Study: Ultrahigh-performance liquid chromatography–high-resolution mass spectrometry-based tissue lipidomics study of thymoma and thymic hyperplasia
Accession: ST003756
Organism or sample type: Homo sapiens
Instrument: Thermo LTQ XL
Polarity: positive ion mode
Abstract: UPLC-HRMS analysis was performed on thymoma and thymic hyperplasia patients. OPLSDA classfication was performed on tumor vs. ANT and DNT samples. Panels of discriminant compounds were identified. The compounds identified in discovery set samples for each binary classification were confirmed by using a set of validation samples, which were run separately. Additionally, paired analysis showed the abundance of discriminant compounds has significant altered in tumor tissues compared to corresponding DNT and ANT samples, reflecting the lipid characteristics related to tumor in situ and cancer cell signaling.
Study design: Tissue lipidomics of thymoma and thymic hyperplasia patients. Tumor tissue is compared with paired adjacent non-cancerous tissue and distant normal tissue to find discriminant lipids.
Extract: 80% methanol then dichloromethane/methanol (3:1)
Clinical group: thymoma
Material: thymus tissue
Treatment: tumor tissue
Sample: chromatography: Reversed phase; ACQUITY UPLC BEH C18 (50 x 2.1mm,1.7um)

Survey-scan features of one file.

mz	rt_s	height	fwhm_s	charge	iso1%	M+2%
198.739	862	1.3e4	5	-	-	-
594.581	862	9.7e4	6	1	23	-
495.523	862	2.0e4	7	1	36	-
809.649	862	2.0e4	9	1	44	-
826.680	862	9.4e3	17	-	-	-
866.660	863	3.7e4	7	1	59	-
946.715	863	2.1e4	7	1	57	-
583.612	863	1.9e4	8	1	38	-
196.920	863	1.5e4	8	-	-	-
273.493	863	1.3e4	10	-	-	-
918.691	863	1.1e4	9	-	-	-
864.681	863	1.0e4	7	1	56	-
788.651	864	3.2e4	7	-	-	-
857.628	864	3.2e4	8	1	34	-
628.600	864	2.4e4	9	1	51	17
787.615	864	2.1e4	10	-	-	-
821.803	864	1.4e4	11	1	42	-
787.566	864	1.2e4	6	-	-	-
196.860	865	1.8e4	12	-	-	-
830.659	865	1.7e4	14	1	37	-
668.593	865	1.3e4	8	-	-	-
787.643	866	2.9e4	5	-	-	-
682.596	866	2.0e4	10	1	45	-
1151.119	866	2.0e4	6	1	48	-
1150.117	866	1.5e4	7	-	-	-
198.743	866	1.1e4	7	-	-	-
786.600	866	1.0e4	64	-	-	-
652.621	866	1.0e4	6	-	-	-
868.677	867	7.6e4	9	1	39	14
665.653	867	5.0e4	7	1	45	11
596.615	867	3.0e4	11	1	21	-
654.564	867	1.6e4	9	1	51	-
564.569	867	1.2e4	12	1	32	-
1008.019	868	1.1e5	7	1	61	22
924.741	868	5.7e4	8	1	70	24
896.710	868	4.4e4	6	1	50	21
912.704	868	2.8e4	7	1	58	20
771.635	868	1.7e4	8	1	50	-
940.735	869	2.8e4	6	1	52	16
637.660	869	1.7e4	8	1	44	-
